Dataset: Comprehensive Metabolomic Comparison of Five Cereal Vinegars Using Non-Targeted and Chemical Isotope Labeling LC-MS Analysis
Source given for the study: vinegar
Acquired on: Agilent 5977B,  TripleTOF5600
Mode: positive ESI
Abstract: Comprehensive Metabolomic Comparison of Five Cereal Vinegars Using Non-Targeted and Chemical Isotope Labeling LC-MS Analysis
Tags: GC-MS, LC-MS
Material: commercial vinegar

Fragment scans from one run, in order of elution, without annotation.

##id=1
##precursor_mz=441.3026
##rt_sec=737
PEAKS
441.299 0.51
326.239 0.22
229.164 0.61
213.165 1.00
185.170 0.36
116.069 0.04
86.092 0.30

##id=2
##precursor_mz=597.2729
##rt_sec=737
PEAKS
597.282 1.00
551.297 0.19
449.188 0.08
446.081 0.13
404.193 0.08
262.161 0.16
261.157 0.10
234.167 0.54
233.177 0.12
233.161 0.40
121.081 0.09
120.080 0.34
86.097 0.20

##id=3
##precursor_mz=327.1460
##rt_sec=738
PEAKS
310.132 0.27
310.115 0.41
268.107 0.13
251.048 0.12
246.941 0.12
215.028 0.23
212.141 0.11
212.125 0.17
196.073 0.44
184.132 0.47
183.087 0.26
168.077 0.15
168.054 0.20
167.064 0.08
156.085 0.63
153.072 0.29
152.062 0.84
129.069 0.22
128.063 0.22
116.070 1.00
99.043 0.43
98.985 0.91
86.108 0.11
86.098 0.84
77.043 0.15
70.070 0.33

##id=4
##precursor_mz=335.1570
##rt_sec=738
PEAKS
335.159 1.00
243.126 0.57
222.070 0.27
149.017 0.44
146.096 0.44

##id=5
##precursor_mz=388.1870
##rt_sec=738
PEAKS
371.108 0.31
355.069 1.00
281.052 0.19
267.019 0.07
266.997 0.83
250.969 0.20
250.955 0.21
248.991 0.12
167.073 0.07
159.094 0.05
158.096 0.30
147.062 0.05
143.075 0.07
139.054 0.05
129.051 0.11
101.063 0.07
73.048 0.22

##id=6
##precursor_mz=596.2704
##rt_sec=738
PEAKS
596.275 1.00
403.192 0.06
261.162 0.11
261.149 0.02
233.164 0.30
120.083 0.05
120.076 0.09
86.099 0.03
86.095 0.05

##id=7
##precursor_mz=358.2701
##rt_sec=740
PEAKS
245.194 0.08
245.182 0.05
227.175 0.19
199.179 0.59
86.098 1.00
69.073 0.07

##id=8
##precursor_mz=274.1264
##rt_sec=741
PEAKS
229.100 0.19
215.117 0.12
215.057 0.12
201.103 0.24
201.045 1.00
181.090 0.08
153.069 0.10
84.963 0.12
77.040 0.17
72.084 0.07

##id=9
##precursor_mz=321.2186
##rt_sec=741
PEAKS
321.223 1.00
275.196 0.05
180.104 0.25
175.088 0.12
108.082 0.40
96.080 0.03
86.098 0.12

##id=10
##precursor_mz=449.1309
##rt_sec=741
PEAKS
449.128 0.16
233.033 0.09
199.051 1.00
125.072 0.12

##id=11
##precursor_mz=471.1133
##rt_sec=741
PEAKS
471.117 1.00
239.134 0.04
86.097 0.17

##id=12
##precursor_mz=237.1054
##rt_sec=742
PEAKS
222.087 0.37
221.060 0.12
210.099 0.12
165.911 0.21
165.895 0.21
165.064 1.00
149.907 0.30
132.903 0.85
121.068 0.09
91.055 0.82
84.962 0.15
73.050 0.28
56.967 0.12
55.936 0.12

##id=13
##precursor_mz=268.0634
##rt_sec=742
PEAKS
268.062 1.00
164.068 0.20
143.135 0.19
143.120 0.34
142.122 0.34
136.072 0.15
124.009 0.10
91.057 0.09
77.037 0.08
71.071 0.05
70.074 0.08

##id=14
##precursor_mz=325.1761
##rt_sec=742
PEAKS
279.128 0.18
205.992 0.09
203.036 0.06
154.085 1.00
150.026 0.08
126.086 0.36
70.066 0.08

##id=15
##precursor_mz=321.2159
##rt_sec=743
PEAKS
258.112 0.19
215.084 0.35
140.109 1.00
128.063 0.55
94.068 0.35
86.103 0.34
84.961 0.11
73.065 0.21

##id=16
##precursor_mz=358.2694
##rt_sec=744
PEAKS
341.091 0.24
245.185 0.22
227.171 0.38
199.179 0.96
86.097 1.00
69.071 0.09

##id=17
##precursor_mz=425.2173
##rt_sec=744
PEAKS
425.223 1.00
396.201 0.32
282.186 0.07
282.163 0.41
281.119 0.27
231.049 0.19
199.118 0.37
197.137 0.11
197.117 0.26
183.091 0.17
182.099 0.33
170.107 0.27
170.093 0.40
169.130 0.16
168.089 0.11
167.078 0.16
144.085 0.24
144.079 0.05
128.069 0.32

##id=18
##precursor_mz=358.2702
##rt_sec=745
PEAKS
341.111 0.09
341.091 0.14
340.175 0.05
282.118 0.17
245.181 0.17
227.172 0.37
211.093 0.14
199.183 0.93
160.998 0.06
115.037 0.11
86.098 1.00
69.073 0.06

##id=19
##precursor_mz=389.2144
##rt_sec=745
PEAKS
389.214 1.00
372.102 0.02
356.081 0.06
356.061 0.15
306.912 0.04
285.998 0.04
281.053 0.05
268.011 0.03
267.996 0.08
267.000 0.16
73.048 0.04

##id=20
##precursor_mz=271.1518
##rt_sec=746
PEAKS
271.153 1.00
206.910 0.06
165.104 0.05
162.975 0.15
86.096 0.11
67.055 0.06
57.075 0.06

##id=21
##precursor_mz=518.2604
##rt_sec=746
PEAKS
518.264 1.00
472.271 0.03
472.253 0.06
419.196 0.38
401.196 0.03
401.180 0.12
373.184 0.23
355.174 0.08
247.141 0.17
245.093 0.04
229.098 0.05
226.119 0.07
219.147 0.25
120.081 0.33
72.082 0.10

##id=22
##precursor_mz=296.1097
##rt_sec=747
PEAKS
281.053 0.11
190.081 0.09
176.053 0.87
144.083 0.08
144.075 0.05
135.028 0.14
121.065 1.00
103.051 0.18
101.058 0.07
93.071 0.21
93.038 0.09
91.056 0.35
77.041 0.22
56.947 0.05
55.936 0.05

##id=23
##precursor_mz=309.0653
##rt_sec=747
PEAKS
291.144 0.39
235.061 1.00
234.115 0.24
233.103 0.28
177.021 0.05
161.011 0.12
159.011 0.27
122.065 0.06
115.010 0.42
112.996 0.16
86.977 0.07
84.959 0.05
82.981 0.20
57.030 0.06
56.967 0.27

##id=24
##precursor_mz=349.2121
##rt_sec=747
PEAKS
303.148 0.10
290.134 0.13
250.005 0.09
190.118 0.15
178.084 0.52
156.137 1.00
138.126 0.05
119.067 0.13
118.067 0.13
70.066 0.04

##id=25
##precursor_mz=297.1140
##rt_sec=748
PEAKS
281.051 1.00
265.023 0.41
248.988 0.68
207.031 0.12
205.018 0.09
203.004 0.04
190.999 0.19
178.999 0.11
176.987 0.05
73.054 0.05
73.046 0.06

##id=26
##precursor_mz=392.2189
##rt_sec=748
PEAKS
374.205 0.09
221.130 0.08
199.115 0.05
186.095 0.07
186.083 0.05
176.105 0.42
158.096 0.10
150.024 0.33
149.023 0.54
144.102 1.00
120.080 0.43
70.068 0.28

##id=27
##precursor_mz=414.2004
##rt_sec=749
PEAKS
414.199 1.00
396.167 0.12
370.171 0.68
370.152 0.18
279.112 0.15
251.111 0.05
164.066 0.31
86.096 0.17

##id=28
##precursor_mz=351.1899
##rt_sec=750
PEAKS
351.190 1.00
185.898 0.21
164.068 0.10
163.040 0.29
135.037 0.18
86.099 0.57
67.057 0.06

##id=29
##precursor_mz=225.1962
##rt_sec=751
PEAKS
209.028 1.00
208.165 0.06
193.001 0.53
192.990 0.24
191.009 0.12
166.980 0.11
166.126 0.04
166.115 0.08
165.143 0.05
164.936 0.05
162.948 0.29
105.034 0.11
91.055 0.06
77.044 0.17
72.082 0.05

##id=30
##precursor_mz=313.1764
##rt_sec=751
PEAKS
267.167 0.22
240.090 0.04
197.125 0.04
154.084 1.00
126.091 0.32
108.078 0.06
91.054 0.04
84.047 0.09
70.070 0.06
